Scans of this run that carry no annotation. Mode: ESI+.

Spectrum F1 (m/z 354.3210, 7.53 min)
77.003 12
81.069 4
85.104 6
93.036 8
95.015 16
99.058 5
101.039 4
107.052 5
117.071 14
131.087 19
141.110 4
143.083 4
147.081 7
149.098 15
163.113 3
230.139 4
295.288 3
313.285 15
313.344 4
314.294 9
331.183 5
331.258 8
331.301 100
332.252 3
332.304 24
333.278 3
349.322 10
350.275 4

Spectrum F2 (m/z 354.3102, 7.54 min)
89.044 6
97.045 5
99.061 6
100.064 3
103.057 9
107.051 7
111.058 4
113.077 13
115.058 3
117.069 3
123.121 3
131.085 8
137.122 4
139.148 5
147.082 4
149.093 6
163.111 4
166.936 4
171.123 3
177.139 7
246.253 5
295.284 6
296.278 3
311.275 4
313.291 23
314.299 5
330.295 5
331.303 100
332.299 19
333.292 7
349.310 12

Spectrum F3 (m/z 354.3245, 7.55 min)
75.021 3
77.005 9
93.036 4
95.017 5
98.103 10
99.061 14
102.042 4
103.054 4
113.024 4
113.080 4
125.060 7
127.089 5
131.090 4
135.095 6
137.134 5
139.145 3
147.080 8
154.166 4
181.193 3
209.172 5
211.181 4
219.174 3
231.200 4
313.288 20
314.293 4
330.825 5
331.303 100
331.729 5
332.303 26
333.304 7
338.347 11
349.316 4
350.315 4
351.318 5

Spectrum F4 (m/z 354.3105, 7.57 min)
77.003 25
78.006 5
79.019 5
83.080 6
85.046 6
95.016 11
97.048 5
99.060 6
100.058 4
103.056 5
107.053 6
113.076 5
117.070 4
121.067 8
129.070 4
132.086 6
141.113 5
145.104 11
147.083 16
149.097 4
150.103 6
175.154 6
195.179 6
205.169 5
251.270 6
295.290 6
313.284 27
314.299 10
330.812 6
331.302 100
331.750 6
331.823 4
332.305 21
346.346 5
349.310 15
352.356 6

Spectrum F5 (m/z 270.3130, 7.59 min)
83.084 4
85.094 7
99.111 3
231.849 9
247.998 7
270.314 100

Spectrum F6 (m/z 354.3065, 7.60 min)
75.025 17
77.005 11
89.039 3
93.035 11
95.032 5
96.015 4
99.063 5
101.055 3
107.050 4
111.044 4
113.076 6
114.079 3
117.073 5
130.081 5
131.108 5
145.101 3
165.069 4
173.116 4
205.156 3
236.245 3
252.089 5
261.219 3
266.187 4
284.801 3
295.281 6
296.280 5
313.242 3
313.294 29
314.298 12
330.289 3
331.255 6
331.300 100
332.253 3
332.302 19
333.309 5
349.304 9

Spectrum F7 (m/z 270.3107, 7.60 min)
85.100 13
103.065 7
205.194 4
270.312 100

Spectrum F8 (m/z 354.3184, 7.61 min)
75.024 23
77.002 5
95.016 9
99.061 4
103.054 3
113.075 11
115.021 4
131.051 6
131.091 17
132.090 4
145.103 7
147.083 5
149.100 12
159.114 4
163.109 5
169.083 4
189.123 5
257.221 10
267.251 6
293.206 5
294.280 5
297.283 4
299.206 4
303.811 4
310.108 5
310.302 4
313.298 11
314.297 6
331.304 100
332.303 42
333.264 8
333.308 5
348.818 3
349.252 4
349.308 16
354.321 64

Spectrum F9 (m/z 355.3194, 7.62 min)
75.024 13
77.004 3
85.044 7
93.033 3
95.014 3
97.100 4
99.064 4
113.074 5
117.074 7
123.068 5
127.089 3
129.070 5
132.092 4
147.082 5
149.105 5
150.093 4
167.190 4
183.162 4
193.193 6
203.192 3
257.220 4
309.898 4
313.293 22
314.292 6
315.293 6
329.285 3
331.244 6
331.301 100
331.675 3
332.306 20
336.324 3
338.323 4
349.313 8
355.323 7

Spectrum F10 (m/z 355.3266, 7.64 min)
77.004 17
95.017 7
107.051 15
113.077 14
115.077 8
117.071 23
127.097 4
128.058 7
131.088 15
135.082 5
140.087 6
147.077 5
181.125 5
233.200 6
234.147 5
245.227 5
251.219 6
253.240 7
270.267 5
282.302 4
290.790 4
291.256 4
297.273 4
311.285 8
313.291 10
314.304 5
329.215 4
331.304 100
332.301 27
335.298 4
349.313 6
353.286 4
355.326 19

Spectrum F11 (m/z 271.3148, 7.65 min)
85.100 100
183.170 50

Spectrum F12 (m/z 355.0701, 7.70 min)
75.024 32
77.005 17
83.084 13
93.038 12
95.013 10
97.097 10
98.104 10
99.060 7
101.036 11
102.068 14
113.025 8
113.076 10
117.075 25
130.857 16
131.087 16
132.087 11
135.086 8
139.154 13
143.089 12
147.081 19
150.134 9
183.159 10
184.171 7
229.087 11
239.220 8
283.167 8
287.005 9
313.290 30
313.906 9
331.301 100
332.303 49
333.289 9
333.323 9
335.327 10
349.309 26
350.299 7

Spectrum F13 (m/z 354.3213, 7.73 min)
75.027 12
77.004 5
79.018 4
85.098 4
95.018 8
99.062 8
99.114 4
100.117 4
111.061 8
113.075 5
115.053 6
118.045 7
129.071 8
131.086 18
131.969 4
132.088 4
145.106 6
147.080 17
150.104 6
211.176 4
224.203 4
282.312 4
294.268 4
295.283 10
313.287 23
314.293 4
331.301 100
332.234 7
332.306 38
333.301 5
335.298 6
336.331 4
348.673 6
349.318 14
351.314 5
354.319 60

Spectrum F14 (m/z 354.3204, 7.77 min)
77.004 11
93.037 6
99.065 7
101.042 9
110.098 9
113.076 15
121.068 8
121.101 10
132.091 6
164.115 9
188.937 7
247.234 9
255.114 10
303.272 6
304.900 8
312.292 8
313.291 45
314.287 10
315.284 5
318.354 6
331.305 100
332.298 31
337.318 11
349.311 50
350.319 5
354.318 67

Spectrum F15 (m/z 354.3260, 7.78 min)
75.026 6
77.004 18
79.019 8
83.083 7
95.015 21
99.118 9
100.118 5
101.043 8
109.099 6
118.067 5
121.068 10
131.089 6
135.082 15
135.119 8
145.105 16
147.091 12
161.119 6
165.160 7
173.137 9
211.873 5
267.244 5
278.082 5
295.262 7
295.286 9
310.316 12
313.288 16
314.295 8
326.846 7
331.258 8
331.301 100
349.304 12

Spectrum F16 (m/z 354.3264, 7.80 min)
75.026 13
76.026 5
77.005 13
78.005 8
79.022 11
85.048 5
96.013 5
99.061 4
113.066 5
113.081 4
117.073 39
125.129 7
130.071 6
131.086 18
135.078 8
137.129 7
148.085 11
149.097 5
161.098 5
163.109 6
165.087 7
177.115 4
177.135 6
183.051 7
223.170 6
241.076 7
269.264 6
290.264 5
295.286 5
296.279 5
313.294 23
314.293 17
321.295 6
331.299 100
332.307 12
349.308 16

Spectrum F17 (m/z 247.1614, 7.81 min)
85.119 5
124.086 100
125.089 12
148.095 10
189.092 6
206.140 15
247.163 16

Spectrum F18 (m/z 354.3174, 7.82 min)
75.025 3
77.004 14
81.070 5
85.100 10
93.034 4
96.013 3
99.116 4
101.039 4
107.053 3
109.096 3
113.079 9
117.073 19
118.075 4
121.065 4
129.072 3
131.084 11
145.110 4
147.085 19
149.097 4
261.218 3
268.253 4
288.893 4
295.281 4
297.317 4
313.290 37
314.298 12
330.840 5
331.220 4
331.302 100
332.306 26
335.289 4
336.300 4
338.343 3
349.303 11
350.314 8
354.316 65

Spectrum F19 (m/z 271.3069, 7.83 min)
86.102 100
92.052 96
200.882 100

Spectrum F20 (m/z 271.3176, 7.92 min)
95.087 23
99.113 41
172.157 32
189.112 33
222.256 49
271.318 100

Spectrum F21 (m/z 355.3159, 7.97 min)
75.025 14
77.004 14
79.019 6
87.022 13
89.042 5
91.050 4
95.017 9
97.098 7
101.040 5
105.036 4
114.079 5
117.072 7
122.069 4
131.087 33
145.103 8
147.082 9
149.097 4
175.113 4
193.068 5
205.160 4
207.122 4
261.223 4
276.236 4
285.007 4
295.284 7
311.270 4
313.293 39
314.297 9
315.293 7
331.302 100
332.306 26
333.299 5
349.336 5
350.304 4
353.338 4
355.311 5

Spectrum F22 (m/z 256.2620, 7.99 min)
191.143 6
256.262 100

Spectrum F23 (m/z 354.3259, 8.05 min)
75.023 14
77.004 10
85.048 4
87.053 4
93.035 4
95.017 14
97.046 3
99.060 8
103.060 3
111.124 3
117.072 5
127.090 4
129.074 13
131.087 4
147.080 4
153.059 3
177.128 4
288.888 4
295.280 6
300.212 6
303.269 4
313.243 5
313.289 45
313.696 4
314.290 9
315.284 4
318.840 5
331.299 100
332.304 26
332.821 6
333.294 9
334.927 3
349.311 6
351.309 5

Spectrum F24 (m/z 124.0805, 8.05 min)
82.061 44
83.057 100

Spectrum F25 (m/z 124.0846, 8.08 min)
122.215 4
124.086 100

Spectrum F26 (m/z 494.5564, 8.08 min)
87.040 9
99.078 9
115.074 16
120.081 8
152.076 9
257.995 6
393.295 6
413.332 8
435.221 7
435.279 7
435.302 8
451.225 9
453.320 9
459.827 5
468.860 8
492.275 7
492.549 12
494.562 100

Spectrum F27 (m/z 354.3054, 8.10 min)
75.021 4
77.005 4
85.026 6
93.035 14
95.014 8
96.015 3
97.097 4
99.061 5
113.078 11
117.074 4
129.072 7
135.087 5
145.083 5
147.083 5
149.098 5
153.165 5
161.095 5
237.092 4
256.272 3
266.988 4
269.231 5
277.246 3
285.260 3
295.282 6
298.298 4
310.306 5
313.288 33
313.680 4
327.855 4
331.088 3
331.302 100
332.307 25
333.293 5
339.321 4
349.309 13
350.311 6

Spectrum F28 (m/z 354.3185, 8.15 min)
75.028 4
79.019 7
93.035 5
95.011 4
97.046 5
97.101 6
99.060 9
101.043 4
101.106 4
111.060 5
113.077 5
117.074 11
118.073 7
129.076 8
131.089 8
135.083 4
147.081 9
153.088 4
153.164 4
167.097 4
217.196 4
235.241 5
241.902 4
295.276 6
310.309 6
311.280 6
313.293 49
314.304 5
329.286 4
330.812 6
331.303 100
332.308 12
338.339 4
349.300 10
352.382 4
354.321 56

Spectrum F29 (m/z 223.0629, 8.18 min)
113.055 55
124.122 34
135.122 55
137.966 26
149.128 35
154.992 39
155.973 27
156.984 32
165.984 45
182.956 34
183.940 40
193.020 42
200.971 69
205.155 44
206.055 45
207.031 31
208.996 42
223.065 100

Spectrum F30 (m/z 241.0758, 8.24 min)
114.089 82
134.086 100
207.032 79

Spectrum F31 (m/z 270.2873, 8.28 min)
84.093 25
144.102 25
230.241 16
253.178 44
267.273 26
267.998 23
268.222 17
270.286 100

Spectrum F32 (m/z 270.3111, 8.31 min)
85.097 4
146.100 4
230.132 5
247.893 6
270.315 100

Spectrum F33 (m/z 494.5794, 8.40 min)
98.981 42
130.158 48
135.111 36
137.130 48
149.131 56
167.110 40
177.110 36
183.113 64
203.799 54
267.171 32
303.205 58
429.100 44
435.347 44
492.558 100

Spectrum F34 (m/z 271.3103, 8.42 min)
190.166 100

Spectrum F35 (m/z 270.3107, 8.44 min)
85.101 100
107.086 100
124.118 63
135.121 78
254.246 93
257.875 85

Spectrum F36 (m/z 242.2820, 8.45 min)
85.101 10
99.115 9
187.950 2
192.079 3
205.125 3
236.879 2
242.282 100

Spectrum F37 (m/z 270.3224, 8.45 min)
85.101 100
86.105 60
95.085 74
163.148 97
184.211 71
197.118 94

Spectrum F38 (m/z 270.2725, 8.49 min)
85.101 100
223.167 32

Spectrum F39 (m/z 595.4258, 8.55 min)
87.043 14
115.075 17
117.089 19
146.112 7
157.120 11
158.123 5
175.132 21
211.135 4
213.060 5
221.139 5
225.040 5
233.178 17
241.075 4
254.147 7
267.130 5
299.066 10
309.325 35
310.002 4
310.308 100
311.286 5
311.318 6
312.318 4
327.339 24
328.338 5
328.992 7
338.336 5
384.749 4
386.741 5
408.891 6
434.293 6
482.167 6
534.641 6
575.593 4
580.637 6
593.388 4
593.595 83

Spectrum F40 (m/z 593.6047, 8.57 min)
87.046 5
100.085 5
105.083 4
115.073 5
117.089 4
118.091 5
157.105 4
157.123 10
175.096 5
186.125 5
189.077 3
233.172 5
251.070 4
261.168 4
291.215 3
299.304 5
309.332 13
309.361 8
310.312 100
311.309 26
311.942 4
327.303 3
327.332 7
328.341 8
349.257 4
355.062 5
356.062 5
385.871 6
415.040 4
549.372 5
569.088 5
593.603 39

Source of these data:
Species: Homo sapiens
Acquired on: maXis
Study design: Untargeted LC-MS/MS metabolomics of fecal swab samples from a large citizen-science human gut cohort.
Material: feces
Extract: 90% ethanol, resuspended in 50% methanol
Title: AmericanGut3K dataset
Repository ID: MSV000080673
